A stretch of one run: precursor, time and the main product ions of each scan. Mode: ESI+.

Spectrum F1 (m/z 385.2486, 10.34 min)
mass/charge  I
82.9429  9.7
89.0563  24.2
139.1116  13.3
158.9632  12.7
168.9839  15.8
249.9218  18.2
267.1178  13.9
275.9724  18.2
283.1620  17.6
317.0174  11.5
329.1703  10.3
341.1875  13.3
344.9837  13.3
383.2760  100.0

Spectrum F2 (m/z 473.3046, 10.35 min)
mass/charge  I
87.0574  5.3
90.9748  5.9
98.9850  6.2
135.0037  8.9
201.1160  6.8
244.0819  7.7
301.9920  6.2
304.9761  7.7
353.0711  8.9
361.0721  6.5
404.2051  4.7
435.3517  8.0
453.7555  10.1
471.2532  11.0
471.3300  100.0
473.3108  70.3

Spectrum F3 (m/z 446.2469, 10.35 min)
mass/charge  I
249.1481  34.8
264.8969  21.4
304.9676  29.2
311.1704  18.0
353.2309  31.5
381.1780  27.0
399.2404  48.3
400.1620  21.4
400.2300  24.7
427.3101  29.2
429.2360  21.4
443.3283  75.3
444.3011  21.4
444.3401  48.3
446.2441  100.0

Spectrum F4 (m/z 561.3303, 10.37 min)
mass/charge  I
124.0853  6.6
131.9710  5.1
133.0858  3.4
158.9589  3.6
277.2077  3.9
282.2809  7.4
286.9905  4.4
299.3144  4.4
336.2737  3.5
354.9680  3.4
469.3031  3.4
515.3243  6.3
519.0279  4.3
559.0588  3.8
559.3820  100.0
559.5176  52.8
559.8069  4.0
561.3250  58.0

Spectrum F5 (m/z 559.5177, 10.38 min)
mass/charge  I
86.8990  11.6
87.0433  41.0
89.0539  6.5
133.0819  13.6
226.0761  8.8
233.1691  7.0
235.1622  9.1
254.9854  9.6
261.1707  9.1
354.0587  9.8
497.0211  7.8
514.1840  6.8
515.3085  8.8
517.7555  7.6
556.3839  15.4
557.3729  17.1
557.4368  13.3
559.5223  100.0

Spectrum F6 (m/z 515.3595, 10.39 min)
mass/charge  I
80.9463  6.1
124.9347  4.4
287.9888  4.6
296.8620  4.4
303.2110  4.1
341.1463  3.9
430.9875  4.6
435.9020  3.7
443.3258  4.8
447.9845  5.3
467.3622  4.1
512.3726  6.1
512.4159  3.7
512.4957  4.4
513.3373  5.4
513.4906  4.6
513.5288  5.3
515.3527  100.0

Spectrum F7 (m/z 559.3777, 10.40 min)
mass/charge  I
87.0438  11.7
130.0448  6.3
145.0831  8.4
157.1212  7.0
357.1811  8.2
407.1424  7.5
456.8674  6.3
457.2737  19.2
457.8856  7.7
458.2871  6.1
469.3170  7.7
504.1961  8.9
515.3230  8.2
517.0209  9.6
556.3967  8.6
557.1755  6.3
557.3862  11.7
559.3818  100.0

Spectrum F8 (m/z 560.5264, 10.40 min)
mass/charge  I
90.9686  5.9
101.0685  4.7
157.1235  5.9
226.9500  4.9
282.2808  8.5
302.1647  6.5
309.3320  5.1
347.1298  4.9
447.2976  5.5
457.2692  7.7
476.8250  5.1
479.3174  8.7
515.3074  8.5
516.3267  5.3
537.3620  5.1
550.7622  5.5
558.4940  6.7
560.5201  100.0

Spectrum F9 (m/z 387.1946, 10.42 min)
mass/charge  I
82.9427  4.7
133.9842  2.7
216.9271  3.0
218.9216  3.6
283.1512  3.2
316.9827  5.0
318.9917  5.9
327.1949  4.0
338.0117  5.6
341.1900  5.6
342.1883  4.0
349.9735  4.4
371.2188  3.3
382.3520  2.7
384.3334  4.4
385.2522  31.0
387.1971  100.0

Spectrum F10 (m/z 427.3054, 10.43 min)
mass/charge  I
139.0707  4.0
209.2552  3.8
226.9542  8.6
256.2630  5.8
259.0126  3.2
343.0134  3.8
361.1414  3.8
425.1333  5.4
425.2049  3.8
425.2918  7.8
427.3033  100.0

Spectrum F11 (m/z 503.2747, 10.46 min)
mass/charge  I
80.9510  22.0
135.1182  23.9
218.9146  21.1
264.9835  22.9
266.9246  26.6
268.9960  23.9
334.9869  37.6
358.1974  35.8
364.9844  24.8
367.0590  22.9
419.9495  23.9
428.2692  26.6
437.0695  27.5
437.1870  22.9
437.2240  24.8
457.2705  100.0
458.2782  24.8
501.3405  89.9

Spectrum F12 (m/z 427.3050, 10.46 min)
mass/charge  I
90.9761  7.6
131.0831  8.4
134.9995  5.2
190.8949  6.1
222.9709  4.8
381.0319  4.5
383.1888  4.1
383.2746  5.6
385.2442  4.8
425.3317  5.6
427.3004  100.0

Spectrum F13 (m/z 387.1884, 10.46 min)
mass/charge  I
80.9436  16.0
193.0798  16.0
218.9135  14.1
237.1414  16.7
319.2273  17.9
320.8593  15.4
330.1608  13.5
341.1535  17.9
341.1924  85.9
341.3647  14.7
341.3863  14.1
343.1932  13.5
359.1926  15.4
385.1894  12.8
385.2563  100.0
385.2884  82.7

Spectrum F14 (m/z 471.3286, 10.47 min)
mass/charge  I
153.0040  2.7
188.9069  3.0
216.9268  2.6
226.9462  3.6
270.9702  3.8
304.2628  3.6
304.9810  2.9
305.2418  3.9
310.2984  3.6
343.2051  3.4
433.9854  3.4
441.0535  2.8
468.2547  4.5
468.3551  3.2
469.0531  3.2
469.2303  3.8
469.3862  3.6
471.3279  100.0

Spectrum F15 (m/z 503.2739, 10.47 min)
mass/charge  I
119.9536  2.9
198.0175  3.4
229.8874  4.6
277.0965  2.5
304.0781  4.4
336.9573  2.7
341.1975  4.3
367.2134  3.2
406.1407  2.7
411.2777  3.1
443.3418  3.5
457.2834  6.0
473.5420  3.8
492.8559  2.8
501.3044  7.1
501.3373  10.2
501.3769  3.5
503.2799  100.0

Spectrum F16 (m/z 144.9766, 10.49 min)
mass/charge  I
121.9648  100.0
131.9595  27.3

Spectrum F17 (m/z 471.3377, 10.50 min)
mass/charge  I
87.0402  56.4
132.9853  82.0
133.9807  51.3
144.0760  76.9
146.9992  53.9
158.9405  56.4
256.0198  64.1
332.9799  48.7
404.9686  74.4
405.0065  64.1
408.9955  100.0
409.7674  66.6
449.0069  56.4
468.3129  51.3
468.3531  56.4
468.4231  71.8
469.3127  79.5
469.3900  66.6

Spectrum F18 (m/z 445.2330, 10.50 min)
mass/charge  I
90.9767  16.8
133.0825  18.6
172.9773  19.5
216.9163  22.1
226.9423  19.5
251.0089  18.6
341.1536  23.9
342.1998  16.8
353.2377  31.0
385.1990  15.1
387.0018  23.0
399.2173  15.9
400.2370  36.3
404.9974  26.6
443.2409  39.8
443.3012  78.8
443.3409  100.0

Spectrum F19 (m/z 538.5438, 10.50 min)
mass/charge  I
281.2928  13.6
282.2782  100.0
283.2822  20.6
299.3052  16.3
300.3086  5.8
538.5358  20.7

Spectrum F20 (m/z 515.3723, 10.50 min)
mass/charge  I
80.9394  41.5
90.9761  45.3
247.0910  35.9
286.1924  30.2
345.2322  66.1
381.1927  47.2
381.2336  47.2
397.1771  41.5
418.7839  45.3
427.2709  30.2
442.3211  71.7
448.9944  43.4
467.2692  47.2
473.2733  58.5
512.3857  67.9
512.4974  37.8
513.2157  35.9
513.3468  100.0

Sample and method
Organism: Homo sapiens
Instrument: maXis
Study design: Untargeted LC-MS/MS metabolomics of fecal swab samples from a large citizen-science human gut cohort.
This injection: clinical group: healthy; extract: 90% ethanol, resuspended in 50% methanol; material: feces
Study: AmericanGut3K dataset
MassIVE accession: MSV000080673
